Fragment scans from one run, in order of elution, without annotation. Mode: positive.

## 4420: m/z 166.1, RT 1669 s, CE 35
(119.9, 100), (148.9, 4)

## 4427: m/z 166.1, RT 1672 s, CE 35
(119.9, 100), (149.0, 5)

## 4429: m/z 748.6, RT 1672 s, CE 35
(209.5, 7), (556.2, 11), (582.9, 13), (586.3, 43), (686.0, 8), (694.9, 30)
(712.2, 34), (731.6, 100)

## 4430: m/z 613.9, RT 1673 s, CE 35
(298.2, 31), (323.1, 26), (355.1, 68), (369.2, 100), (398.1, 38), (484.2, 89)
(485.3, 37), (580.9, 24), (595.9, 67), (604.3, 28)

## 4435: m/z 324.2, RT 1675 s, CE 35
(268.1, 100)

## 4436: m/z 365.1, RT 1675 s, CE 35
(184.9, 72), (203.0, 100), (219.1, 16), (302.1, 17), (307.9, 8), (319.1, 51)
(320.1, 30), (342.8, 7), (347.1, 16), (349.8, 7)

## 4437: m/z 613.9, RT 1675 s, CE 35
(355.2, 53), (468.1, 53), (484.2, 100), (485.1, 62), (499.2, 93), (518.5, 43)
(553.6, 45), (570.7, 44), (595.3, 91), (596.2, 58)

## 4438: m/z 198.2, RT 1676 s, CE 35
(68.8, 46), (80.9, 44), (82.9, 100), (85.7, 31), (92.9, 38), (94.9, 51)
(96.9, 75), (106.9, 53), (121.0, 52), (180.0, 83)

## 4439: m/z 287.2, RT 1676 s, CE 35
(147.1, 14), (161.0, 13), (175.1, 23), (199.4, 14), (224.9, 17), (229.2, 17)
(231.3, 15), (269.2, 100), (271.1, 21), (278.0, 15)

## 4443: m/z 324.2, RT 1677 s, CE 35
(212.1, 3), (268.1, 100)

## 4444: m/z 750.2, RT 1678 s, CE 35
(353.0, 10), (588.0, 11), (616.5, 7), (617.3, 9), (625.5, 15), (648.7, 10)
(713.7, 19), (725.3, 23), (737.5, 100), (740.9, 10)

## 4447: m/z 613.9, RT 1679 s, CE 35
(355.1, 50), (466.1, 42), (477.9, 47), (481.2, 32), (483.1, 40), (484.1, 44)
(539.7, 62), (540.4, 36), (542.1, 34), (596.1, 100)

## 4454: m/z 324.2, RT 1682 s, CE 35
(268.1, 100)

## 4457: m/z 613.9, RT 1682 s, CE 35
(355.1, 29), (378.6, 26), (449.0, 22), (484.2, 100), (485.3, 31), (498.4, 39)
(521.1, 18), (555.1, 29), (571.0, 81), (596.0, 47)

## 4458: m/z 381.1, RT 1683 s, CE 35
(200.9, 20), (213.2, 100), (218.9, 15), (266.1, 24), (310.4, 17), (335.1, 28)
(353.3, 14), (357.1, 20), (362.7, 50), (369.6, 26)

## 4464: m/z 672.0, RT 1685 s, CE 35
(331.3, 35), (500.2, 50), (515.3, 36), (534.4, 37), (557.2, 28), (610.6, 25)
(627.1, 40), (628.0, 100), (653.9, 97), (671.7, 54)

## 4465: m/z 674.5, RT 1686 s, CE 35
(483.8, 89), (494.3, 50), (540.0, 30), (542.1, 50), (554.5, 43), (565.8, 39)
(576.7, 32), (599.7, 67), (648.1, 100), (656.1, 80)

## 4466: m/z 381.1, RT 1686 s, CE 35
(168.9, 7), (195.1, 8), (200.9, 10), (213.1, 100), (310.2, 9), (314.5, 12)
(335.1, 16), (363.0, 45), (365.6, 8), (372.6, 7)

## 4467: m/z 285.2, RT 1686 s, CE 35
(123.0, 74), (147.0, 49), (155.0, 50), (169.1, 24), (189.2, 36), (197.1, 67)
(211.1, 34), (225.1, 68), (243.1, 100), (267.2, 64)

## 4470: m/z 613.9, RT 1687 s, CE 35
(355.6, 51), (408.1, 29), (480.1, 24), (516.3, 42), (564.4, 100), (570.2, 32)
(588.6, 39), (595.4, 32), (596.4, 29), (601.3, 24)

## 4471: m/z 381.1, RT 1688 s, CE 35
(201.0, 14), (207.2, 15), (213.0, 100), (218.9, 26), (266.1, 18), (310.2, 21)
(335.1, 39), (355.1, 21), (362.5, 15), (363.2, 22)

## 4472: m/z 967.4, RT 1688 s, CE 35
(796.3, 100), (931.1, 31), (948.0, 46), (948.6, 16)

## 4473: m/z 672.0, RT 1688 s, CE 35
(245.1, 97), (303.1, 87), (405.9, 55), (509.1, 84), (525.4, 48), (538.2, 45)
(543.1, 94), (627.4, 50), (641.1, 100), (649.8, 81)

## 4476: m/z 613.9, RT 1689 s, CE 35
(475.2, 24), (484.2, 88), (499.2, 24), (530.7, 72), (561.3, 62), (569.3, 35)
(571.1, 52), (577.3, 30), (584.4, 100), (605.4, 41)

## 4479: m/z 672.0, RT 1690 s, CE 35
(213.2, 25), (431.1, 16), (449.3, 17), (520.2, 15), (575.2, 50), (591.7, 72)
(629.4, 52), (630.9, 31), (653.5, 51), (660.3, 100)

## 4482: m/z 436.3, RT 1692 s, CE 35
(279.3, 3), (390.9, 100), (418.4, 5), (424.4, 3), (427.0, 6)

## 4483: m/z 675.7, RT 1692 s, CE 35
(325.4, 32), (495.3, 40), (506.2, 38), (509.1, 33), (528.0, 79), (639.3, 58)
(645.6, 56), (657.0, 36), (663.3, 100), (666.8, 71)

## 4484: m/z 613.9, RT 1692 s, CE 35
(355.1, 33), (484.2, 78), (485.1, 49), (516.7, 37), (567.7, 48), (570.5, 79)
(571.7, 81), (582.4, 31), (595.3, 60), (604.4, 100)

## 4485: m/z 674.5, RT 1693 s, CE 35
(366.2, 45), (446.9, 39), (511.7, 64), (611.2, 41), (619.7, 58), (636.2, 37)
(652.4, 52), (653.3, 54), (657.2, 81), (660.2, 100)

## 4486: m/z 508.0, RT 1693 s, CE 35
(166.0, 100), (324.2, 46), (347.8, 42), (360.1, 23), (370.0, 31), (395.0, 30)
(437.4, 46), (478.3, 26), (484.5, 53), (486.2, 48)

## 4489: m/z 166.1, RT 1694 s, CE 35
(119.9, 100), (148.9, 5)

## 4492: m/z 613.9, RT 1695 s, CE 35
(263.0, 27), (319.2, 59), (480.4, 47), (484.2, 100), (499.6, 55), (570.2, 50)
(582.8, 67), (595.4, 61), (599.1, 36), (604.2, 65)

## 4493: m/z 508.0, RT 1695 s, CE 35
(166.0, 100), (345.9, 21), (416.2, 23), (427.8, 31), (429.4, 29), (443.5, 37)
(451.1, 22), (498.4, 20), (499.5, 33), (501.5, 22)

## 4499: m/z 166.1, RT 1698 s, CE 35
(119.9, 100), (148.9, 4)

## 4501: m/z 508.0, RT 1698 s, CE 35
(166.1, 100), (333.2, 22), (347.7, 14), (351.9, 13), (387.0, 23), (475.2, 19)
(478.4, 34), (490.2, 25), (495.7, 27), (498.8, 29)

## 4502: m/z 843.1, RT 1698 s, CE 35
(327.3, 100), (456.8, 50), (576.8, 88), (656.0, 27), (677.3, 22), (696.4, 72)
(744.8, 86), (807.0, 48)

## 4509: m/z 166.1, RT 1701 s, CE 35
(119.9, 100), (148.9, 5)

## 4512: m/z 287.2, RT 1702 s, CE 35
(124.8, 13), (222.9, 17), (225.0, 26), (227.1, 13), (231.3, 14), (245.1, 18)
(269.1, 100), (271.1, 18), (278.7, 13), (280.6, 13)

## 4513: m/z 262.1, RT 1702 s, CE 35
(206.1, 3), (244.4, 40), (245.0, 100)

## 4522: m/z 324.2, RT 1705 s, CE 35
(212.0, 3), (268.1, 100)

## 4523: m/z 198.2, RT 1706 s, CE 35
(68.9, 49), (80.9, 58), (82.9, 95), (92.9, 51), (95.0, 46), (97.0, 100)
(107.0, 60), (110.9, 43), (120.9, 46), (180.0, 48)

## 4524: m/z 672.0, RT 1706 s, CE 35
(294.2, 38), (552.5, 41), (565.2, 28), (576.3, 29), (589.6, 39), (623.6, 96)
(625.7, 31), (627.2, 49), (639.3, 40), (653.5, 100)

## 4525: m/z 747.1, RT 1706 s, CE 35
(327.2, 37), (427.6, 27), (490.7, 41), (531.1, 38), (576.6, 32), (582.9, 38)
(647.8, 51), (674.0, 34), (703.0, 54), (716.0, 100)

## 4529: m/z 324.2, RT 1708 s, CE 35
(268.1, 100)

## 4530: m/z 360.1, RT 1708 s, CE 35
(197.9, 15), (231.2, 7), (239.1, 6), (288.8, 9), (306.8, 15), (323.9, 13)
(324.9, 97), (342.5, 100), (343.5, 27), (350.9, 20)

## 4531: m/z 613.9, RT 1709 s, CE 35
(307.5, 32), (355.3, 57), (414.2, 30), (432.1, 40), (484.1, 56), (513.2, 84)
(570.2, 67), (579.1, 52), (595.3, 100), (596.3, 54)

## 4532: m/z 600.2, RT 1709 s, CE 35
(297.7, 62), (444.1, 65), (469.9, 31), (536.4, 62), (540.3, 34), (556.3, 34)
(557.5, 82), (563.9, 33), (582.3, 81), (591.8, 100)

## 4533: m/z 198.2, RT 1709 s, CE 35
(69.0, 52), (80.8, 49), (82.9, 96), (92.9, 44), (95.0, 47), (96.9, 100)
(107.0, 64), (111.0, 41), (120.9, 60), (180.1, 50)

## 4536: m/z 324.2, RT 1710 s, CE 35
(212.0, 3), (268.1, 100)

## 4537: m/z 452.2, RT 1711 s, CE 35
(164.9, 16), (237.1, 100), (262.6, 12), (267.1, 37), (272.8, 20), (302.9, 31)
(409.4, 26), (424.8, 12), (442.8, 29), (443.7, 18)

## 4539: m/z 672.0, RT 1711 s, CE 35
(430.4, 22), (506.8, 21), (510.2, 30), (543.3, 33), (551.8, 32), (580.9, 25)
(590.3, 36), (614.4, 23), (618.3, 54), (628.5, 100)

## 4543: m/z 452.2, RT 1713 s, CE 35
(219.1, 23), (236.9, 100), (267.1, 49), (272.9, 65), (302.9, 83), (405.9, 39)
(409.3, 22), (423.6, 24), (435.2, 21), (443.3, 36)

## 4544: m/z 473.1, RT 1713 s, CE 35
(227.1, 60), (359.2, 29), (435.1, 28), (439.6, 47), (440.2, 100), (454.2, 37)
(455.2, 92), (457.5, 29), (463.9, 33), (465.4, 56)

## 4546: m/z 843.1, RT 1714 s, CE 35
(487.1, 48), (500.4, 22), (701.9, 22), (740.5, 38), (745.4, 33), (750.7, 22)
(761.3, 48), (785.3, 40), (799.1, 37), (828.3, 100)

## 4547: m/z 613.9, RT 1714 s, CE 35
(355.0, 41), (494.5, 30), (508.4, 31), (570.2, 62), (577.8, 33), (586.6, 33)
(594.2, 62), (595.3, 100), (596.2, 31), (604.8, 35)

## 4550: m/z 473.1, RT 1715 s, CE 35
(226.5, 19), (227.2, 43), (245.1, 70), (246.1, 16), (326.1, 16), (439.9, 52)
(446.0, 19), (454.3, 57), (455.2, 100), (464.7, 51)

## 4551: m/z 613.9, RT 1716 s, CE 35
(310.3, 49), (392.0, 46), (432.3, 100), (499.3, 49), (571.1, 51), (577.2, 83)
(581.5, 56), (592.7, 42), (595.3, 69), (596.4, 87)

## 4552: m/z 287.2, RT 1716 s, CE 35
(161.0, 14), (224.8, 21), (231.1, 19), (244.9, 35), (259.1, 29), (265.1, 22)
(269.1, 100), (272.9, 21), (277.9, 12), (281.8, 14)

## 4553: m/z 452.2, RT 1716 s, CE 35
(228.7, 34), (237.0, 100), (272.9, 71), (302.9, 54), (390.8, 56), (402.3, 41)
(419.6, 43), (434.0, 35), (436.4, 52), (446.1, 51)

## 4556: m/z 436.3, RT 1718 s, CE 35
(260.3, 4), (391.0, 100), (418.1, 4)

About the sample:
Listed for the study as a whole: Daucus carota, Capsicum annuum, Malus pumila, Brassica oleracea var. italica
Mass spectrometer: LTQ-FT (Thermo Fisher Scientific)
Run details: organism: Daucus carota; tissue: root; isolate: KDRI2022_SE62_KP003
Project: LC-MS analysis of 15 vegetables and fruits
